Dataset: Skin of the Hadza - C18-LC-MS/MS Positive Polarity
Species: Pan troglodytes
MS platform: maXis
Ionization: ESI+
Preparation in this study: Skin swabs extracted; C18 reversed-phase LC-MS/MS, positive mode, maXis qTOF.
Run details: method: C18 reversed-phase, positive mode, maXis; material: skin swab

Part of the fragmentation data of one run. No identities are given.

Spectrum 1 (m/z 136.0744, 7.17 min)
Peak m/z;RA
117.9578;21.8
133.0305;27.1
136.0758;100.0

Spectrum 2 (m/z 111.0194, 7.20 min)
Peak m/z;RA
87.0000;100.0
98.0076;59.0
100.0116;96.7
107.0588;95.1

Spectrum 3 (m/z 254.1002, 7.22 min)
Peak m/z;RA
132.0916;25.0
141.1040;23.6
157.9802;18.5
159.0040;19.4
172.0970;27.8
172.1225;20.4
173.1031;19.0
175.1037;27.3
176.9845;25.5
179.0643;26.4
194.0831;22.2
212.9292;21.8
252.0934;21.3
254.1021;100.0

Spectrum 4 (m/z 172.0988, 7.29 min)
Peak m/z;RA
92.0466;66.6
114.0930;100.0
130.9334;55.5
172.1004;84.1

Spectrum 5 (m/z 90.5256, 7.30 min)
Peak m/z;RA
79.0157;26.1
80.4466;22.9
88.0249;100.0
88.5179;32.0

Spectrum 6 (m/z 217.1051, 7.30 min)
Peak m/z;RA
80.9467;25.3
131.0836;19.6
177.1618;23.6
199.1723;21.8
200.0768;24.0
217.1058;100.0

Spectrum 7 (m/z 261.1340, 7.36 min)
Peak m/z;RA
143.9914;15.6
188.1599;6.9
212.0843;13.7
222.0044;17.1
240.0327;19.6
261.1319;100.0

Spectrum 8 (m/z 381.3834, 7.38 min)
Peak m/z;RA
133.0889;40.8
198.9881;26.4
213.0578;27.0
289.2034;25.9
333.3090;29.3
338.3526;36.2
343.2328;37.9
349.2147;26.4
349.2778;29.9
363.3491;27.0
373.2941;32.8
379.1403;27.6
379.3431;55.8
381.3859;100.0

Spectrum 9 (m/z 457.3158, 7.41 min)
Peak m/z;RA
130.0865;42.6
155.0679;45.5
163.1476;53.5
175.1120;50.5
186.1085;42.6
196.1234;58.4
226.0536;43.6
321.3144;56.4
353.2680;60.4
384.3448;45.5
419.3372;41.6
434.1925;43.6
438.8865;54.5
457.3122;100.0

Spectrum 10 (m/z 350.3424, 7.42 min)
Peak m/z;RA
81.0738;18.0
141.1065;20.8
163.1016;17.3
165.1673;23.9
179.0697;20.4
225.2110;22.7
230.1344;23.1
230.1942;18.0
238.1806;21.2
243.1773;23.1
245.0317;20.8
308.3485;29.4
311.0952;17.3
350.3416;100.0

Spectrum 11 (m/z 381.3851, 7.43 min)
Peak m/z;RA
97.1004;100.0
111.1142;76.6
114.0868;76.6
225.1931;93.8
276.9797;90.6
281.2813;95.3
299.1937;75.0
309.2988;82.8
321.3119;90.6
337.3195;75.0
339.2223;92.2
347.2322;87.5
350.2768;81.2
363.3152;76.6

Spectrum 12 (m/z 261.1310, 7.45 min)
Peak m/z;RA
139.0356;12.5
141.9791;11.9
149.0682;9.3
151.0751;11.0
164.9295;16.0
171.2184;16.3
175.1114;14.2
191.1786;14.2
192.1365;9.3
203.0971;15.4
236.8993;11.3
242.1486;14.8
250.1178;9.6
261.1327;100.0
